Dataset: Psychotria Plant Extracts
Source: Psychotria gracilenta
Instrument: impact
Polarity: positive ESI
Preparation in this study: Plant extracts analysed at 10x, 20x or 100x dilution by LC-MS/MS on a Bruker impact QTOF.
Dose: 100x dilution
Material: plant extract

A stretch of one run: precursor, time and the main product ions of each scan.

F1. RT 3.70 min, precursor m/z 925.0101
  922.0121 1.00
  923.0105 0.28
  789.9959 0.13
  677.9751 0.11
  321.9337 0.06
  565.9561 0.04
  453.9490 0.03
  925.0233 0.03
  249.9290 0.03
  545.9755 0.03
  566.9573 0.03
  250.9156 0.03
  319.9353 0.03
  678.9752 0.02
  790.9730 0.02
  423.8560 0.02
  543.9614 0.02
  317.9641 0.02
  545.9446 0.02
  769.9914 0.02
  375.4212 0.02
  521.9545 0.02

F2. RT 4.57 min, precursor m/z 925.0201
  922.0089 1.00
  923.0131 0.32
  789.9957 0.16
  677.9752 0.07
  565.9612 0.06
  453.9500 0.04
  790.9758 0.04
  657.9781 0.04
  675.9888 0.04
  319.9420 0.03
  769.9857 0.03
  343.9113 0.03
  566.9525 0.03
  151.9438 0.03
  339.9406 0.03
  299.9181 0.03
  921.4146 0.02
  107.9648 0.02
  159.1291 0.02
  212.9256 0.02
  181.9897 0.02
  431.9456 0.02
  179.0669 0.02
  237.9582 0.02
  323.9427 0.02
  341.9314 0.02
  422.8485 0.02
  161.9484 0.02
  913.5354 0.02

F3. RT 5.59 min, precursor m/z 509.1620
  207.0670 1.00
  175.0388 0.35
  147.0447 0.24
  391.0960 0.15
  176.0408 0.13
  208.0718 0.12
  229.0511 0.08
  119.0503 0.07
  409.1085 0.07
  209.0706 0.06
  305.1001 0.06
  509.1604 0.06
  228.9603 0.05
  392.1056 0.05
  175.0705 0.05
  133.0658 0.05
  448.0894 0.04
  230.0578 0.04
  295.0710 0.04
  125.9700 0.04
  178.7953 0.04
  205.0795 0.04
  341.0605 0.04
  105.0400 0.04
  152.0517 0.04
  178.0589 0.04
  203.0625 0.04
  219.0534 0.04
  223.0570 0.04
  265.1135 0.04
  357.0975 0.04
  231.0647 0.04
  351.1015 0.04
  161.0619 0.04
  221.0876 0.04
  282.0654 0.04

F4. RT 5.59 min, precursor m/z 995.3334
  509.1598 1.00
  207.0653 0.78
  510.1646 0.30
  369.1273 0.11
  391.0975 0.11
  409.1183 0.11
  506.1654 0.07
  598.0544 0.07
  201.0240 0.07
  303.1120 0.07
  285.0817 0.07
  894.8275 0.07
  245.9888 0.06
  366.1962 0.06
  441.1188 0.06
  320.0217 0.06
  340.7922 0.06
  371.1212 0.06
  537.5701 0.06
  175.0375 0.06
  352.0494 0.06
  509.4034 0.06
  158.9684 0.06
  289.1048 0.06
  833.2051 0.06
  117.8470 0.06
  208.0343 0.06
  771.1368 0.06
  219.0180 0.05
  528.1885 0.05
  637.0684 0.05
  245.0969 0.05
  372.1311 0.05
  375.0627 0.05
  127.0401 0.05
  208.0684 0.05

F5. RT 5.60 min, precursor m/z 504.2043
  207.0648 1.00
  175.0377 0.64
  119.0484 0.26
  147.0445 0.25
  208.0699 0.15
  168.8048 0.11
  251.1758 0.11
  106.0358 0.10
  233.0166 0.10
  305.0341 0.10
  409.1083 0.10
  407.0739 0.10
  150.9762 0.09
  206.0354 0.09
  155.9764 0.09
  266.0314 0.09
  384.0893 0.09
  176.0423 0.09
  236.0983 0.09
  358.1137 0.09
  167.0742 0.09
  226.0574 0.09
  249.0638 0.09
  110.9723 0.08
  152.9906 0.08
  249.1360 0.08
  313.0492 0.08
  183.0733 0.08
  191.1394 0.08
  384.0503 0.08
  253.1824 0.08
  121.1058 0.08
  135.1146 0.08
  230.0336 0.08
  295.0078 0.08
  296.0016 0.08

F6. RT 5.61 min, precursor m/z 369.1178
  175.0400 1.00
  207.0661 0.70
  147.0442 0.60
  119.0498 0.48
  176.0429 0.15
  208.0684 0.14
  179.0706 0.13
  148.0495 0.10
  149.0231 0.09
  132.0238 0.08
  129.0349 0.05
  192.0441 0.05
  164.0459 0.05
  177.0481 0.05
  157.0379 0.05
  160.0156 0.04
  136.0518 0.04
  135.0445 0.04
  145.0280 0.03
  209.0713 0.03
  133.0290 0.03
  105.0333 0.03
  117.0367 0.03
  162.0311 0.03
  123.0763 0.03
  131.0452 0.03
  172.0527 0.03
  158.0436 0.02
  161.0260 0.02
  109.0290 0.02
  146.0359 0.02
  120.0519 0.02
  127.0386 0.02
  174.0356 0.02

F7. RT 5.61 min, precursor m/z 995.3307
  509.1643 1.00
  207.0654 0.30
  510.1638 0.28
  391.0980 0.18
  208.0703 0.11
  229.0424 0.09
  351.0954 0.07
  369.1158 0.06
  175.0419 0.06
  392.0994 0.06
  409.1072 0.05
  509.0355 0.05
  511.1656 0.05
  351.1180 0.04
  470.6580 0.04
  506.1676 0.04
  130.0730 0.03
  320.9947 0.03
  411.1176 0.03
  160.8031 0.03
  370.1262 0.03
  891.7466 0.03
  510.0193 0.03
  304.3186 0.03
  225.0788 0.03
  469.9243 0.03
  203.0582 0.03
  207.0252 0.03
  250.0669 0.03
  245.0777 0.03
  527.1672 0.03
  147.0020 0.03
  261.0719 0.03
  150.0289 0.03
  233.0836 0.03
  371.1261 0.03

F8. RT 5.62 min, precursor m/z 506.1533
  207.0660 1.00
  175.0395 0.51
  147.0440 0.13
  119.0509 0.10
  208.0671 0.09
  245.0805 0.09
  409.1051 0.08
  391.0987 0.08
  303.1027 0.06
  229.0508 0.06
  425.0785 0.06
  244.0098 0.05
  201.0072 0.05
  263.0815 0.05
  231.0673 0.05
  263.0201 0.05
  176.0421 0.04
  131.0509 0.04
  167.0706 0.04
  351.1116 0.04
  313.0639 0.04
  161.0556 0.04
  281.0324 0.04
  162.0346 0.03
  219.0701 0.03
  201.0608 0.03
  209.0778 0.03
  331.0602 0.03
  109.1032 0.03
  404.9846 0.03
  205.8642 0.03
  149.0433 0.03
  221.0726 0.03
  424.1183 0.03
  110.9801 0.03
  295.0465 0.03

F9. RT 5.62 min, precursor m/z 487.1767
  207.0647 1.00
  175.0391 0.70
  147.0436 0.19
  119.0488 0.12
  176.0468 0.11
  148.0454 0.08
  200.1897 0.08
  132.0266 0.08
  177.0590 0.07
  208.0673 0.06
  421.3275 0.06
  133.0980 0.06
  134.9574 0.06
  179.0753 0.05
  162.0599 0.05
  191.9301 0.05
  194.8445 0.05
  111.8646 0.05
  120.0517 0.05
  115.9899 0.05
  149.0165 0.05
  205.0426 0.05
  318.1838 0.05
  351.1092 0.04
  159.1166 0.04
  104.0612 0.04
  241.0848 0.04
  117.0426 0.04
  199.1772 0.04
  162.0295 0.04
  205.0796 0.04
  169.0739 0.04
  180.0751 0.04
  369.1198 0.04
  167.0636 0.04
  170.8721 0.04

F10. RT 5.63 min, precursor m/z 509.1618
  207.0650 1.00
  175.0388 0.50
  147.0441 0.22
  208.0680 0.20
  119.0504 0.16
  391.0954 0.12
  409.1043 0.10
  229.0507 0.09
  509.1618 0.08
  176.0412 0.08
  410.1137 0.07
  209.0667 0.05
  157.0424 0.04
  169.0662 0.04
  149.0276 0.04
  299.0435 0.04
  148.0472 0.04
  291.0841 0.04
  203.0582 0.04
  303.1059 0.04
  369.1148 0.04
  167.0729 0.03
  263.0212 0.03
  407.0943 0.03
  205.0854 0.03
  129.1652 0.03
  370.1264 0.03
  168.1307 0.03
  280.0336 0.03
  245.0099 0.03
  248.7939 0.03
  392.1039 0.03
  351.1041 0.03
  240.8593 0.03
  373.0871 0.03
  179.0709 0.03

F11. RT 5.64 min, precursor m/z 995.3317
  509.1614 1.00
  207.0653 0.58
  510.1688 0.28
  391.0973 0.12
  369.1167 0.11
  351.1121 0.09
  409.1096 0.08
  370.1244 0.07
  303.1116 0.05
  208.0660 0.05
  527.1724 0.04
  176.0490 0.04
  352.1009 0.04
  229.0421 0.04
  163.0699 0.03
  221.0790 0.03
  231.1006 0.03
  179.0724 0.03
  283.1262 0.03
  303.0852 0.03
  233.0533 0.03
  410.1165 0.03
  506.1748 0.03
  239.0496 0.03
  261.0077 0.03
  260.9498 0.03
  118.0719 0.03
  340.3334 0.03
  348.1618 0.03
  527.6082 0.03
  814.2984 0.03
  167.0717 0.03
  241.0416 0.03
  373.0902 0.03
  118.9842 0.03
  320.0006 0.03

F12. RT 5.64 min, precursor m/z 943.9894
  207.0658 1.00
  177.0560 0.43
  175.0415 0.29
  369.1205 0.27
  208.0642 0.26
  195.0676 0.19
  178.0543 0.18
  339.1005 0.14
  290.1619 0.13
  351.1146 0.12
  458.1814 0.11
  176.8580 0.11
  351.2249 0.11
  787.2040 0.11
  291.0882 0.10
  370.1018 0.10
  225.0694 0.10
  151.1011 0.10
  321.1045 0.10
  353.1111 0.09
  470.0927 0.09
  753.0176 0.09
  340.1094 0.09
  147.0406 0.09
  165.0507 0.09
  567.1301 0.08
  177.1228 0.08
  531.1413 0.08
  702.8918 0.08
  288.1718 0.08
  307.0782 0.08
  433.4986 0.08
  479.1591 0.08
  702.1164 0.07
  201.1201 0.07
  710.9724 0.07
